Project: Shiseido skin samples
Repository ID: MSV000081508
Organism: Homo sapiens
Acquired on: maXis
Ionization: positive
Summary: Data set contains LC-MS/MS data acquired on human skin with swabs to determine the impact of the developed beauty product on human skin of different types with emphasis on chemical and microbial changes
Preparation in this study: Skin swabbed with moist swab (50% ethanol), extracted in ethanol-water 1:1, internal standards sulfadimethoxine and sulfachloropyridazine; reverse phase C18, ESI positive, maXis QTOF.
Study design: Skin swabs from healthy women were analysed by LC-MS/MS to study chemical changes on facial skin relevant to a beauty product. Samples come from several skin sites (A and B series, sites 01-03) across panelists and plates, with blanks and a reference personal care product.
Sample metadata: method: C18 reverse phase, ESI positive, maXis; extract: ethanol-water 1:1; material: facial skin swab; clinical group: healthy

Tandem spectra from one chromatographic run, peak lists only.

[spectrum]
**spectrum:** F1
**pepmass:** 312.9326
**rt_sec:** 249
#mz  rel. int. [%]
276.911  100.0
296.909  85.4
277.215  81.4
308.917  72.1
294.918  60.7
312.933  60.3
300.013  59.1
290.920  58.3
257.152  51.8
302.925  46.1
311.079  45.4
284.906  44.9
311.216  43.3
95.086  42.9
232.940  41.3
157.081  39.3
311.249  38.9
274.929  36.4
291.902  36.4
258.892  36.0
260.216  35.6
179.179  34.8
295.917  34.4
218.094  34.0
136.120  32.4
265.870  32.0
243.057  30.8
286.887  30.8

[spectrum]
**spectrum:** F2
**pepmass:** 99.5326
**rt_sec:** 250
#mz  rel. int. [%]
79.019  100.0
88.025  96.3
97.028  46.7
87.006  19.6
88.087  15.7

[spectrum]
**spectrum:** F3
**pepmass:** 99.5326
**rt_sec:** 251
#mz  rel. int. [%]
88.023  100.0
97.029  58.5
98.031  11.8
90.945  4.8

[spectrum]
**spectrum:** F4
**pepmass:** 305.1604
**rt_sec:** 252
#mz  rel. int. [%]
271.922  100.0
85.075  87.9
153.018  67.4
110.070  65.9
163.075  60.6
130.100  52.3
222.918  50.0
234.960  48.5
258.948  42.4
211.065  32.6
193.059  31.1
112.049  30.3
231.887  28.0
275.112  22.0
287.207  15.2

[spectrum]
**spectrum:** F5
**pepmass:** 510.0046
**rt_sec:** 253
#mz  rel. int. [%]
498.490  100.0
507.492  61.9
133.087  59.8
458.492  52.7
507.308  44.5
507.994  42.4
216.957  41.6
469.982  40.6
277.862  38.8
459.336  38.1
203.095  37.7
484.800  35.2
433.963  34.5
399.308  34.2
413.728  34.2
465.010  32.7
182.100  32.4
283.185  32.0
490.252  32.0
295.364  31.0
388.073  31.0
388.887  31.0
473.296  31.0
508.290  31.0
173.103  30.6
321.927  30.6
453.112  30.6
279.112  30.2

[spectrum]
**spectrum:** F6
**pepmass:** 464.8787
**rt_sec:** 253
#mz  rel. int. [%]
464.872  100.0
374.821  97.4
446.859  79.3
356.822  73.3
428.875  67.5
410.842  60.1
412.877  46.9
429.849  44.0
428.848  42.8
447.082  39.9
311.878  39.1
447.861  38.8
350.883  35.9
301.826  34.5
174.075  33.6
375.823  33.3
214.925  32.8
364.894  32.5
448.876  32.5
314.859  31.0
416.837  31.0
385.839  29.3
392.817  27.6
277.093  27.0
417.825  27.0
365.864  26.7
408.892  26.1
420.329  26.1

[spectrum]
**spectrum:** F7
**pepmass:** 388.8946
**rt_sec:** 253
#mz  rel. int. [%]
370.880  100.0
388.900  98.6
368.882  40.1
372.884  35.7
386.894  28.0
316.848  27.8
372.908  27.8
292.902  25.9
297.905  25.0
387.210  24.0
296.844  23.8
385.858  20.2
361.408  20.0
359.213  19.8
350.883  19.6
254.885  19.0
265.887  18.4
302.900  18.0
378.861  18.0
328.947  15.6
301.904  15.2
339.413  14.4
256.887  14.2
350.978  14.2
123.117  13.4
272.881  13.4
332.836  13.4
373.871  12.9

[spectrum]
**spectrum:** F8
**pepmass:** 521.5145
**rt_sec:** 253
#mz  rel. int. [%]
133.086  100.0
507.499  68.8
498.493  59.5
89.061  40.8
251.089  27.0
265.886  26.6
307.046  26.4
425.221  25.0
346.150  22.9
442.487  22.9
513.778  21.4
196.083  20.6
285.878  20.4
464.519  19.5
500.768  19.5
249.122  19.3
102.061  18.9
485.781  18.7
501.599  18.7
476.788  18.5
500.801  18.3
506.815  18.1
385.355  17.9
489.905  17.9
494.306  17.9
498.666  17.5
291.040  17.3
405.859  17.3

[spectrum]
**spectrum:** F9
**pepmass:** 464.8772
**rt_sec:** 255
#mz  rel. int. [%]
428.850  100.0
464.871  91.8
446.869  86.0
392.831  66.1
368.877  51.0
447.858  51.0
448.860  49.9
410.855  35.5
332.864  34.2
429.850  31.5
374.820  31.0
463.270  29.1
281.889  26.4
350.874  26.4
304.852  26.0
445.817  25.5
447.812  23.7
370.278  22.6
360.863  22.2
420.824  21.5
226.893  21.3
258.944  21.3
403.949  21.1
270.893  20.8
429.210  20.8
360.117  20.0
431.338  19.7
314.860  19.5

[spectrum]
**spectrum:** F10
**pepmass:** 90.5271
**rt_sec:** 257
#mz  rel. int. [%]
88.024  100.0

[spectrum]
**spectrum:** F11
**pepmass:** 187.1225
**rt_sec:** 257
#mz  rel. int. [%]
187.125  100.0
133.986  17.7
164.008  5.0
152.961  4.3

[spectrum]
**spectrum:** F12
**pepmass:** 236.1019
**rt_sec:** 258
#mz  rel. int. [%]
236.099  100.0
200.947  73.6
209.120  73.6
227.061  66.8
207.053  56.2
171.103  55.1
198.931  55.1
230.057  54.0
216.942  52.2
219.054  47.2
180.950  30.3
231.128  11.2
233.997  11.2
217.936  6.2

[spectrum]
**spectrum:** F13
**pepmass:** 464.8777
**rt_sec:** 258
#mz  rel. int. [%]
464.875  100.0
446.862  73.8
428.848  45.8
368.882  41.4
410.839  39.2
393.837  37.1
314.853  36.3
356.818  35.2
392.832  31.8
430.854  31.8
379.892  30.9
320.878  28.1
332.861  24.7
359.861  24.7
407.251  24.7
111.121  24.3
283.908  23.9
311.880  23.2
396.853  22.0
310.912  21.5
447.867  20.7
284.857  19.8
367.851  19.6
446.445  19.0
308.916  18.8
236.920  18.1
375.830  17.9
395.296  17.7

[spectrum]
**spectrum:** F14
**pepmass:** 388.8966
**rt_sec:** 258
#mz  rel. int. [%]
388.896  100.0
370.879  77.1
368.886  71.9
218.197  46.3
353.873  36.6
292.918  36.1
372.896  34.2
281.891  33.9
314.849  33.9
316.858  31.7
326.921  31.4
386.892  27.5
228.925  27.3
309.919  27.3
345.684  26.2
350.861  24.8
378.187  24.5
299.829  22.0
369.874  21.8
308.971  21.2
334.860  20.7
371.068  20.4
326.825  18.7
338.917  18.7
298.832  18.2
379.887  17.9
354.888  17.1
343.203  16.8

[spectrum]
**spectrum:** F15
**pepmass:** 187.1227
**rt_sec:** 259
#mz  rel. int. [%]
187.124  100.0
134.946  68.8
111.114  37.1
123.157  32.5
170.975  29.6
152.954  26.2
157.055  8.3

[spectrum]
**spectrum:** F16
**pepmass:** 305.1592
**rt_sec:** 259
#mz  rel. int. [%]
305.156  100.0
267.912  11.5
228.004  7.7
268.916  5.9
261.875  5.7
184.071  4.0
252.875  3.9
303.173  3.0
287.268  1.2

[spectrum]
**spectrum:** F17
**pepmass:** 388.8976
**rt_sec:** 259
#mz  rel. int. [%]
370.881  100.0
388.896  84.5
368.885  66.9
316.850  59.7
352.880  45.9
334.860  45.6
387.233  38.7
371.887  38.4
301.909  37.3
367.856  33.9
341.868  30.1
299.906  29.9
336.870  29.6
260.084  29.1
120.063  28.8
386.897  28.3
310.910  27.2
328.946  26.9
350.895  26.9
334.886  26.7
300.878  25.9
318.833  23.5
359.351  23.2
352.849  22.7
182.091  22.1
238.924  21.6
250.933  21.6
359.886  21.6

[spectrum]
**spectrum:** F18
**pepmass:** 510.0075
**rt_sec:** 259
#mz  rel. int. [%]
507.494  100.0
262.917  18.1
508.301  17.7
498.499  17.4
433.956  15.7
426.083  15.2
319.937  15.0
362.821  13.2
377.971  12.9
133.103  12.8
203.105  12.7
433.752  12.5
386.470  12.4
380.087  12.3
411.832  12.3
484.136  11.9
507.840  11.9
428.992  11.7
138.953  11.6
177.114  11.6
175.982  11.5
229.964  11.3
404.489  11.1
507.290  10.9
390.226  10.4
454.808  10.4
498.983  9.8
195.071  9.6

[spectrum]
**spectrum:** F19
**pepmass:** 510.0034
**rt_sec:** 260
#mz  rel. int. [%]
507.993  100.0
498.494  94.2
507.500  86.9
395.487  25.5
89.060  23.3
481.501  22.3
507.562  22.1
251.078  21.9
491.750  21.9
339.980  21.3
354.170  20.7
321.939  19.7
369.896  19.7
249.038  19.3
261.066  19.1
481.834  18.7
502.805  18.7
275.111  18.3
458.315  18.3
335.331  18.1
431.769  17.9
263.139  17.3
319.934  16.9
502.567  16.9
504.241  16.7
439.814  16.3
505.980  16.1
452.781  15.5

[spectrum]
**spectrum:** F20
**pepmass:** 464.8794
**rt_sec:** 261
#mz  rel. int. [%]
446.862  100.0
428.851  85.9
374.819  41.3
341.877  34.1
410.843  33.5
296.829  33.1
314.852  31.3
464.875  30.7
448.862  30.0
332.870  29.4
260.917  27.9
357.817  26.1
410.818  24.6
114.069  22.0
456.811  22.0
408.173  21.4
307.882  21.2
359.359  20.9
392.848  20.9
332.798  20.3
361.867  20.1
368.873  20.1
299.905  19.4
308.192  19.2
160.072  17.9
201.164  17.7
248.923  17.5
430.350  17.5

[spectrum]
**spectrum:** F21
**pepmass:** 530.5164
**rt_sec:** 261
#mz  rel. int. [%]
507.500  100.0
498.496  62.8
500.987  49.5
235.910  43.7
262.923  42.7
422.793  41.3
358.911  40.6
480.984  40.6
313.246  40.3
465.495  39.9
483.304  34.8
451.945  34.1
498.991  33.8
501.135  33.8
416.815  33.1
385.752  32.4
452.817  32.1
484.939  32.1
473.156  31.1
488.812  30.7
468.898  29.7
358.947  28.7
513.311  28.7
464.870  27.6
453.986  27.3
271.921  26.3
444.830  26.3
156.079  25.2

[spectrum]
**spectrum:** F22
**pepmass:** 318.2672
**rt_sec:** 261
#mz  rel. int. [%]
318.263  100.0
205.918  14.6
232.934  13.5
270.920  11.5
307.904  8.2
216.867  7.7
90.058  7.5
299.900  7.3
176.894  6.8
242.905  6.7
134.081  6.4
316.256  6.2
288.894  5.6
254.869  5.5
273.222  5.3
300.930  4.7
276.208  3.9
278.929  3.7
187.913  2.9
174.950  2.7
174.970  2.7

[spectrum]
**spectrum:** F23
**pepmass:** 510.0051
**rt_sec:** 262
#mz  rel. int. [%]
507.500  100.0
498.992  25.4
451.491  22.8
427.776  20.5
500.154  19.7
260.911  18.9
282.075  18.5
507.567  17.2
445.859  17.1
202.130  16.7
404.485  16.3
191.130  16.1
264.938  15.9
501.845  15.8
342.923  15.3
453.932  15.0
437.799  14.8
450.807  14.5
507.279  14.5
228.920  13.7
330.979  13.7
113.060  13.5
499.034  13.0
395.922  12.7
498.670  12.5
329.120  12.4
467.810  12.4
435.214  12.2

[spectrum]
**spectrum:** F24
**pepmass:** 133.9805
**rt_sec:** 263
#mz  rel. int. [%]
124.975  100.0

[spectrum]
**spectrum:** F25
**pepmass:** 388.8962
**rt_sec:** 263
#mz  rel. int. [%]
350.873  100.0
316.856  95.3
368.888  88.7
370.882  86.3
386.880  60.9
354.901  55.8
245.862  51.9
282.862  48.0
288.889  47.7
386.288  46.9
387.231  45.3
328.922  44.5
260.925  43.7
369.386  43.7
292.899  43.4
352.868  43.4
285.829  42.2
314.840  41.0
263.917  40.6
117.056  39.4
363.829  36.3
298.846  35.9
382.276  35.5
269.925  35.2
330.391  33.6
271.023  33.2
332.849  32.4
198.221  32.0

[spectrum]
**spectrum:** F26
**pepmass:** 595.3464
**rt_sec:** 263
#mz  rel. int. [%]
595.345  100.0
558.746  37.1
435.345  33.1
550.793  31.3
175.108  30.3
383.845  27.3
400.363  27.3
540.261  23.8
532.262  23.6
95.087  22.6
457.230  22.6
341.902  22.1
543.444  21.1
189.044  20.3
444.975  20.3
318.940  20.1
362.865  20.1
194.098  19.8
497.462  19.5
287.146  19.3
329.965  18.8
239.075  18.3
532.763  17.8
593.167  17.8
391.861  17.5
551.815  17.5
464.947  17.3
564.315  16.8

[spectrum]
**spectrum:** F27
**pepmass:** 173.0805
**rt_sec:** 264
#mz  rel. int. [%]
142.989  100.0
96.994  81.8
136.974  80.3
133.980  76.5
163.963  65.9
169.962  59.9
155.955  58.3
156.973  43.2
113.940  21.2
134.042  13.6

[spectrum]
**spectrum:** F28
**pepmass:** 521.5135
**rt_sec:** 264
#mz  rel. int. [%]
507.493  100.0
507.998  45.5
133.082  37.7
519.314  36.1
228.912  30.6
444.995  29.0
472.938  27.4
265.877  27.1
520.009  26.4
269.941  23.9
322.889  23.9
367.365  23.9
149.100  23.2
249.117  22.5
451.501  22.1
441.950  21.8
150.968  21.6
396.987  20.7
283.995  20.0
229.913  19.8
282.862  19.8
519.162  19.8
308.904  19.5
454.953  19.5
272.849  19.3
451.485  19.3
351.835  18.8
474.985  18.4

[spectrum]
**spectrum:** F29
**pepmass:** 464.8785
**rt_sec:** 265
#mz  rel. int. [%]
446.855  100.0
410.838  57.0
350.873  55.2
428.854  54.6
464.879  41.9
370.877  38.8
368.877  38.0
446.669  30.1
300.899  27.2
323.068  25.6
305.158  25.0
119.087  24.5
260.906  24.5
292.928  23.9
332.901  23.9
430.863  23.1
225.104  20.9
281.892  20.9
287.913  20.9
357.901  20.9
375.827  20.7
205.135  20.4
359.336  20.3
420.880  20.3
449.404  20.3
401.818  20.0
332.865  19.8
376.802  19.6

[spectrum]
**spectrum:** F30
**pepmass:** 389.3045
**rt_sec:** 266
#mz  rel. int. [%]
389.304  100.0
270.243  57.8
370.884  25.0
352.868  22.3
334.863  19.7
316.856  19.1
146.082  18.6
368.888  17.8
332.864  16.9
292.904  12.8
266.857  12.5
310.913  12.5
217.147  11.2
202.115  10.8
311.862  10.1
309.875  9.7
318.849  9.7
216.887  9.5
258.170  9.4
340.401  9.3
239.095  9.1
371.874  9.1
294.903  8.5
379.852  7.7
298.839  7.6
371.905  7.4
249.147  7.2
359.872  7.2

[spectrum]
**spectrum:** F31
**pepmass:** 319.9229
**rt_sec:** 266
#mz  rel. int. [%]
232.932  100.0
241.939  75.7
230.931  58.3
300.910  47.5
306.899  44.9
283.111  42.4
318.154  42.4
245.876  40.6
198.926  35.9
196.911  35.5
299.902  34.4
245.093  32.6
301.893  31.9
143.083  30.8
224.901  29.7
279.081  29.3
197.011  29.0
260.919  29.0
214.927  26.1
309.919  24.6
223.928  22.8
294.350  21.4
272.885  21.0
264.901  15.9
242.896  10.1
234.161  4.3

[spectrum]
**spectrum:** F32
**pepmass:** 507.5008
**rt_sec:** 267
#mz  rel. int. [%]
507.496  100.0
498.499  61.5
505.333  59.7
235.067  29.1
490.979  27.6
468.830  22.2
376.816  22.0
470.472  22.0
341.955  20.8
248.919  18.7
408.745  18.7
408.247  18.1
461.198  17.9
309.972  17.7
327.201  17.7
418.875  17.7
462.503  17.5
234.145  17.3
447.850  17.3
460.466  17.2
233.899  16.6
455.282  16.6
190.947  16.4
365.857  16.2
462.326  16.2
297.194  16.0
492.819  16.0
351.185  15.8

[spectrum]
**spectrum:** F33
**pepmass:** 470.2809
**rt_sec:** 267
#mz  rel. int. [%]
239.097  100.0
467.267  98.2
151.085  97.4
366.793  95.6
248.874  93.9
368.908  87.8
383.843  86.9
412.843  86.9
445.262  85.2
341.868  84.4
464.845  81.7
133.085  80.9
242.873  80.0
151.044  79.1
326.278  76.5
452.894  76.5
419.332  72.1
452.125  72.1
408.975  70.4
432.321  69.6
403.449  61.7
458.837  61.7
468.247  60.9
364.803  60.0
250.110  58.3
340.275  58.3
468.267  58.3
343.016  57.4

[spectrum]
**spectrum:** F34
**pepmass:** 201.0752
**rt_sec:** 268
#mz  rel. int. [%]
201.073  100.0
178.082  12.5
183.013  9.3
175.935  8.0
184.146  6.8
176.984  6.5
191.945  5.6

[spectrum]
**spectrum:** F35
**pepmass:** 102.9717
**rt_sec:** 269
#mz  rel. int. [%]
84.961  100.0
88.025  80.6
102.970  72.5
97.029  40.6
91.029  17.3

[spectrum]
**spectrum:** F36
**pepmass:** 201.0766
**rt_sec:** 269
#mz  rel. int. [%]
201.074  100.0
182.935  15.4
116.002  13.1
192.095  12.6
174.931  10.9
130.954  10.6
163.970  9.6
182.975  9.5
184.967  8.3
185.191  4.3
179.074  2.1
183.021  2.0

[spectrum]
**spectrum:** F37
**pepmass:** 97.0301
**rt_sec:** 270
#mz  rel. int. [%]
87.004  100.0
97.028  54.9

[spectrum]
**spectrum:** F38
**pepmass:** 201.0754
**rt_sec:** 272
#mz  rel. int. [%]
201.075  100.0
191.942  8.0
165.107  7.2
183.141  6.1
193.085  6.0
172.029  5.5
184.008  4.6
157.067  4.5
181.981  4.4
144.066  0.7

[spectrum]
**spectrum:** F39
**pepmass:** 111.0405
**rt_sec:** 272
#mz  rel. int. [%]
99.533  100.0
90.529  75.5
108.538  53.8
98.512  36.2
107.520  24.7
97.028  22.8
99.016  20.7
81.522  8.8
106.333  4.8

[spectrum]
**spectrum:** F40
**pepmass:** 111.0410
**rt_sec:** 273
#mz  rel. int. [%]
100.040  100.0
88.023  81.7
90.010  77.7
79.019  64.2

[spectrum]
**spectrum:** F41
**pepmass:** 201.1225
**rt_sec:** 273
#mz  rel. int. [%]
192.117  100.0
201.123  68.8
191.939  64.3
140.071  51.0
110.108  49.5
174.093  49.0
124.112  48.0
156.109  47.5
147.938  26.2
119.025  13.4
193.944  12.9

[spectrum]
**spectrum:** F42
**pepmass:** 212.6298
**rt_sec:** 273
#mz  rel. int. [%]
210.123  100.0
201.121  79.8
195.126  38.5
209.956  25.2
182.937  21.5
193.944  20.6
179.069  19.1
174.115  19.0
128.072  18.4
192.115  17.7
195.000  16.3
196.028  14.7
191.944  14.5
202.943  14.0
193.976  12.5
156.103  11.6
92.986  10.9
195.903  10.2
194.042  10.0
194.863  9.5
196.128  8.6

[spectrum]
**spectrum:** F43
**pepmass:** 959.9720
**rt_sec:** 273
#mz  rel. int. [%]
959.971  100.0
886.857  17.5
807.649  14.6
782.473  13.2
746.706  13.1
846.631  13.0
796.262  12.1
715.646  11.9
247.104  11.5
862.965  11.3
904.050  11.2
179.072  9.9
764.151  9.6
267.102  9.3
305.099  9.3
895.293  9.3
492.268  8.8
584.811  7.7
640.727  7.7
910.606  7.4
761.453  7.3
757.747  7.2
921.993  6.8
957.974  6.8
946.336  6.3
533.228  6.2
720.718  6.2
389.248  5.5

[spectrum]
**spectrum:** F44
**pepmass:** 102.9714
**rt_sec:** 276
#mz  rel. int. [%]
84.960  100.0
79.019  40.2
97.029  24.2
102.968  5.7

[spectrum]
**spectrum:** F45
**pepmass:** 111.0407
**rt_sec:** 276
#mz  rel. int. [%]
100.034  100.0
97.032  72.1
91.029  40.2
101.014  5.9

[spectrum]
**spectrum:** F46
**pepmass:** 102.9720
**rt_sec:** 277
#mz  rel. int. [%]
84.960  100.0
102.971  47.2
97.032  36.0
79.018  23.3

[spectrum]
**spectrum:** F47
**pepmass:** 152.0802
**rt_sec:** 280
#mz  rel. int. [%]
138.019  100.0
138.073  92.2
128.020  72.7
120.060  52.3
141.087  20.3

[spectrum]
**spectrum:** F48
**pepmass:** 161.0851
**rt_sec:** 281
#mz  rel. int. [%]
144.001  100.0
140.052  98.6
156.034  96.3
152.080  80.8
150.077  79.3
114.039  77.0
84.961  57.1
148.975  48.2
156.052  46.7
125.985  45.9
141.088  13.3

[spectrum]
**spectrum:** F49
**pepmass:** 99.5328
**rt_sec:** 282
#mz  rel. int. [%]
97.030  100.0
88.023  84.9
79.018  27.7
88.043  19.1

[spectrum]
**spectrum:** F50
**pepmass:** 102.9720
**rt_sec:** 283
#mz  rel. int. [%]
84.960  100.0
102.968  49.8
97.031  38.5
79.018  15.2

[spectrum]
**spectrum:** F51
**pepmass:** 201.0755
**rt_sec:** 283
#mz  rel. int. [%]
201.072  100.0
153.018  13.7
182.977  13.6
122.951  10.6
101.067  7.7
154.080  7.7
97.991  6.7
